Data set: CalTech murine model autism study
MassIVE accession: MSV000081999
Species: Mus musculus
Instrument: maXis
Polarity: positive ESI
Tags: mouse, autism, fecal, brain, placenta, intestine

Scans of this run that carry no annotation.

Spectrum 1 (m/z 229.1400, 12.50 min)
119.977 14
121.965 2
131.082 4
142.990 3
143.151 4
145.952 6
147.089 3
148.084 6
163.963 3
181.972 5
183.978 4
186.972 4
187.081 3
188.975 4
211.125 7
212.165 3
223.997 2
229.139 100

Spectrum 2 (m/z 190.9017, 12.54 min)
75.918 75
84.046 44
107.061 29
108.904 100
122.074 42
125.071 55
134.103 53
148.086 62
163.093 31
167.960 42
173.077 44
189.108 80

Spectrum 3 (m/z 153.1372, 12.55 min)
91.034 5
107.063 5
110.060 6
125.091 8
135.093 5
153.138 100

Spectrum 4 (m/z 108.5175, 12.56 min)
107.945 65
107.961 35
108.055 100
108.080 55

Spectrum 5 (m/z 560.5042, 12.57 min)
90.968 2
169.006 2
173.077 4
241.214 3
262.264 3
268.091 2
328.177 2
394.803 2
438.539 4
513.791 2
516.408 2
538.019 2
539.036 2
539.543 2
541.177 3
546.529 3
557.261 2
557.384 2
557.438 4
557.526 2
558.497 5
560.503 100

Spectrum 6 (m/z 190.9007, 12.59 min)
98.062 64
104.006 67
107.060 44
107.974 75
123.021 78
123.081 67
125.071 100
149.108 64
176.069 72
177.105 44
179.985 94
190.897 67

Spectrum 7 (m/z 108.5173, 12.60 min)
97.514 100
98.512 81
100.952 94
108.520 94

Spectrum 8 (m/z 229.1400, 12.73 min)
119.973 7
123.119 3
132.068 3
142.992 5
145.955 6
148.086 6
149.071 5
153.086 4
157.074 2
159.954 3
161.018 3
163.965 6
181.976 8
184.883 3
186.981 18
187.094 2
187.977 2
188.981 2
189.115 3
190.098 2
212.139 2
229.140 100

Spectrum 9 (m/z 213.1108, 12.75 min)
157.077 9
172.089 10
173.107 8
174.100 9
174.171 5
195.114 6
213.112 100

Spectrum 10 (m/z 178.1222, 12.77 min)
119.050 15
120.054 7
120.081 7
122.058 6
122.095 8
124.074 5
134.096 5
135.019 4
153.865 8
171.929 5
178.124 100

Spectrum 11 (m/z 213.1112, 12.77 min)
84.083 7
130.082 3
131.025 5
154.013 3
170.950 4
172.086 3
173.059 3
213.112 100

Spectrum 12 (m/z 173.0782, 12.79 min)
130.058 24
131.079 3
151.942 2
156.993 3
173.078 100

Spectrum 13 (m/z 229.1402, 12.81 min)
116.953 3
119.976 4
120.974 4
149.067 3
150.091 3
155.077 3
163.966 9
164.964 3
173.103 3
175.099 3
178.209 5
182.967 3
186.973 8
187.985 4
189.113 11
202.892 3
211.121 6
211.156 3
213.103 3
215.052 3
229.141 100

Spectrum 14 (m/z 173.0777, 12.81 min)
130.059 4
131.065 5
142.049 3
173.077 100

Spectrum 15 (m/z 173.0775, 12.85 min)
130.061 23
170.942 6
173.079 100

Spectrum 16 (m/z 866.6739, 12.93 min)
105.060 2
293.212 3
343.710 2
398.786 3
506.246 2
607.558 2
622.405 2
639.497 4
697.451 2
704.635 2
705.635 3
719.226 2
754.011 2
757.563 2
794.504 2
795.513 4
821.072 2
846.352 2
862.747 2
863.582 3
865.122 2
866.671 100

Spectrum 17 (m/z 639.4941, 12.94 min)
100.086 2
101.045 1
101.071 35
102.061 2
268.304 2
283.289 3
286.126 1
303.120 1
316.139 1
359.257 1
382.929 2
483.541 2
511.585 2
537.530 5
538.529 2
632.019 2
636.453 2
636.702 2
637.123 2
637.544 1
637.716 2
639.499 100

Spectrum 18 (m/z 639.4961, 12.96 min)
101.071 33
102.064 2
102.942 2
188.107 2
262.175 2
282.281 3
283.264 2
299.313 4
341.204 2
482.528 2
483.547 2
537.530 3
538.541 3
570.506 2
582.898 2
626.907 2
636.701 2
637.132 2
637.345 2
637.413 2
637.527 3
639.496 100

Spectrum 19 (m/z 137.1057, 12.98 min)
109.081 13
115.027 6
119.053 8
137.105 100

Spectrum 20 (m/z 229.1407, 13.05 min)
85.065 6
90.976 3
118.966 2
119.977 13
121.971 2
130.085 3
145.903 4
145.952 9
145.971 3
161.089 3
163.004 2
181.970 3
182.895 3
186.952 3
186.983 13
187.091 3
188.119 3
188.947 3
188.982 3
189.117 7
211.126 3
229.140 100

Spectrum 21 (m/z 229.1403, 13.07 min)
91.969 4
116.950 4
118.950 5
118.965 4
119.970 6
119.988 3
131.000 3
141.981 5
142.992 6
145.956 13
147.952 3
148.085 3
163.804 5
163.960 7
164.962 3
184.884 9
186.977 3
190.096 3
195.102 3
204.991 3
211.084 3
229.141 100

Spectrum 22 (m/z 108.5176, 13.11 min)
88.002 42
108.518 100

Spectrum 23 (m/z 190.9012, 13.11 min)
80.942 100
105.064 50
125.066 85
145.980 44
150.061 82
150.100 50
164.088 56
174.054 68
185.967 91

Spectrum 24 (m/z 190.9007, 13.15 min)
87.976 26
104.008 82
105.070 39
107.057 37
123.087 42
125.069 66
131.060 35
133.077 35
148.098 26
149.077 100
150.104 34
167.943 31
190.899 71

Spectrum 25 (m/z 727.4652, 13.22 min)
361.270 2
685.435 100
686.438 41
687.443 10
703.451 1
724.524 2
725.541 1

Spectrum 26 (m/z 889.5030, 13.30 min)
146.986 6
167.978 10
176.990 6
184.077 8
226.951 6
283.017 10
385.271 14
386.275 7
407.258 9
505.233 100
506.235 31
547.006 5
558.112 5
603.526 5
627.532 15
628.557 5
822.564 7
852.002 5
861.245 6
885.576 10
886.572 7
889.501 73

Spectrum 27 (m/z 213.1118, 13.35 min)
131.087 6
146.083 8
167.067 7
171.196 6
173.090 8
189.993 5
197.109 6
213.111 100

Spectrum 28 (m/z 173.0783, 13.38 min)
130.059 22
173.080 100

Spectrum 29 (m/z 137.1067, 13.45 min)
136.019 7
136.085 32
137.047 21
137.108 100

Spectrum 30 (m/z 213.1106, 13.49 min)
86.098 5
130.086 9
153.043 4
172.074 6
196.178 6
213.112 100

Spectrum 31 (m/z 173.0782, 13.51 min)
85.075 5
130.065 5
131.067 5
132.065 7
155.066 10
173.077 100

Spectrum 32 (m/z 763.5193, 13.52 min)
101.071 100
102.073 4
102.126 3
124.999 1
184.073 24
185.077 1
625.523 1
627.529 1
760.583 12
761.520 1
761.589 5
763.516 6

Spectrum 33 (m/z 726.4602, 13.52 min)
95.088 2
164.006 1
219.205 1
279.265 2
361.271 5
362.274 1
364.260 1
365.265 1
367.058 1
542.492 1
583.522 1
585.525 2
666.473 2
685.437 100
685.997 1
686.438 35
687.445 10
688.455 1
689.456 1
723.516 2
724.526 6
726.462 1

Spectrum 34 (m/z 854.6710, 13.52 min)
146.985 2
176.991 3
283.016 5
502.844 2
578.530 2
615.498 9
616.505 4
696.605 2
696.653 2
758.028 2
782.564 4
783.571 5
794.507 5
840.488 3
847.258 3
851.111 2
851.533 5
851.591 3
851.905 2
852.608 2
852.886 2
854.674 100

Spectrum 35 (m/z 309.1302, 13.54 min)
101.072 5
137.090 4
168.034 7
197.060 7
232.067 7
240.900 7
251.098 15
258.004 4
267.061 9
268.099 7
270.840 4
288.119 9
293.145 5
307.158 11
309.130 100

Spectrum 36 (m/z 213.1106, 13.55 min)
111.055 8
130.076 5
147.050 7
186.083 6
198.092 6
213.112 100

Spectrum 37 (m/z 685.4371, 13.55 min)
90.977 4
189.115 1
253.042 1
327.121 1
407.320 1
496.257 1
505.227 1
576.504 1
612.904 1
615.425 2
615.495 39
616.490 11
617.396 1
617.499 6
617.543 1
619.518 2
682.425 1
682.687 1
683.419 1
683.456 2
683.687 3
685.436 100

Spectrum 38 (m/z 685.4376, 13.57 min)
90.976 12
139.149 3
152.084 2
176.115 3
200.936 2
296.989 2
301.210 2
328.229 2
348.111 2
388.116 3
392.738 4
614.560 2
615.496 100
616.497 34
616.642 3
617.497 13
640.976 3
642.907 3
682.708 4
683.461 3
683.498 3
685.438 64

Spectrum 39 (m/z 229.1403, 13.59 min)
91.975 2
118.964 3
119.974 6
129.968 3
142.987 2
145.954 10
146.952 4
148.087 4
161.001 3
163.004 3
163.966 2
168.062 3
179.028 4
182.968 2
186.977 9
211.128 7
213.096 3
229.141 100

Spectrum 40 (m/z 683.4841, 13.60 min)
81.031 1
87.043 2
90.976 3
146.915 1
262.008 2
293.303 2
349.321 1
428.312 2
448.284 1
597.977 1
610.725 1
614.430 1
615.496 100
616.498 39
617.412 1
617.516 7
618.537 1
620.075 1
667.455 2
680.630 2
681.381 1
681.560 2

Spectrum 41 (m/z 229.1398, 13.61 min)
104.952 3
118.966 3
119.975 4
141.979 3
145.955 4
149.071 4
162.904 3
162.998 5
163.963 24
165.963 3
168.052 3
181.973 4
182.896 3
187.980 6
188.905 4
188.977 3
189.113 6
205.005 4
211.125 4
213.120 4
229.140 100

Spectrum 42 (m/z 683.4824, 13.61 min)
90.976 2
99.079 1
325.207 2
392.147 1
615.128 2
615.306 1
615.417 5
615.495 100
615.876 1
616.233 1
616.500 35
617.497 6
617.669 1
617.788 1
618.506 2
618.666 1
674.923 1
680.556 1
681.213 1
681.358 2
681.511 1

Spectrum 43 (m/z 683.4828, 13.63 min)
303.232 1
330.725 1
337.276 2
403.151 1
419.163 1
600.897 1
615.040 2
615.367 2
615.414 3
615.497 100
616.165 1
616.372 1
616.501 46
617.505 14
618.435 1
657.441 1
659.088 2
663.452 1
683.478 1

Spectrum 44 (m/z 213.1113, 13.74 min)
130.086 13
133.028 5
134.988 7
173.091 5
213.112 100

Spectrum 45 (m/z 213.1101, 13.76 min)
130.061 10
130.089 17
174.085 8
194.079 10
196.113 4
213.112 100

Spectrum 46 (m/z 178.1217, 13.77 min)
91.051 26
107.968 13
119.046 25
133.958 9
136.058 5
161.108 12
163.112 12
178.124 100

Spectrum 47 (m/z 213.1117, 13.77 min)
89.052 4
130.062 2
130.084 11
131.069 4
167.034 7
167.121 3
184.091 5
213.111 100

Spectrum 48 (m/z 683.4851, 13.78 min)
90.976 5
101.071 2
186.120 3
225.075 2
254.085 2
279.026 2
283.278 3
438.288 3
547.302 3
555.340 2
563.014 2
610.186 3
615.353 3
615.493 100
616.392 4
616.436 5
616.494 49
617.487 12
617.869 3
617.965 2
619.519 3
681.526 5

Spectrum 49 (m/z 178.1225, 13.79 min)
104.994 8
119.046 7
137.106 9
178.120 100

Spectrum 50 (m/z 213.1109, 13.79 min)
111.042 5
124.109 6
127.028 4
128.061 6
130.084 17
132.029 4
132.077 3
155.088 5
156.081 6
170.096 5
173.088 5
203.989 3
213.114 100

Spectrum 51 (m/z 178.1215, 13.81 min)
119.049 12
138.117 8
153.938 9
154.096 9
159.081 5
162.100 9
178.124 100

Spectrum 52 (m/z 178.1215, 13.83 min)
91.061 11
118.971 6
119.027 5
119.046 9
161.106 8
178.123 100

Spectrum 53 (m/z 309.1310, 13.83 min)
106.952 8
111.111 5
124.086 7
154.016 5
156.079 5
158.970 11
197.099 4
206.037 5
225.106 7
235.140 8
268.154 5
274.096 6
284.962 4
288.116 6
307.096 8
307.150 12
307.365 4
309.130 100

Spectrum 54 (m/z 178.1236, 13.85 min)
119.050 12
122.064 5
133.997 2
139.096 6
149.080 7
151.153 8
178.123 100

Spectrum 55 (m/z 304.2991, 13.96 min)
92.058 8
108.083 7
189.112 4
190.016 6
212.237 43
214.256 10
215.130 9
217.080 11
222.977 7
261.891 10
264.026 7
265.160 7
304.302 100

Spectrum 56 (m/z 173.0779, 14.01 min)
130.062 11
139.984 6
173.079 100

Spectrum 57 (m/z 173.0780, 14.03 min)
110.912 4
113.036 5
130.062 12
131.085 4
157.074 3
173.078 100

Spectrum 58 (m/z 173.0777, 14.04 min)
130.066 13
173.079 100

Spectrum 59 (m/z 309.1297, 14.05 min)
90.978 83
138.092 46
161.019 34
172.201 100
261.981 66
267.048 74
270.023 86
307.066 60
307.149 63
307.190 49

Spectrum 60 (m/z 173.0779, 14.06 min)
130.058 14
131.071 7
173.077 100

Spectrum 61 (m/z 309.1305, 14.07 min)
83.089 12
90.978 14
148.075 9
158.962 10
198.114 11
224.132 11
226.945 5
233.109 8
238.987 7
242.838 9
250.027 9
274.090 6
280.921 15
307.153 38
309.128 100

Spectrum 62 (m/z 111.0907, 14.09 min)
88.003 11
97.010 20
109.019 7
111.092 100

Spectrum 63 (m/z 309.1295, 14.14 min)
101.071 8
158.961 13
184.972 6
213.131 8
228.948 9
262.998 9
265.110 8
266.136 11
267.132 8
288.109 10
307.096 5
307.138 10
309.130 100
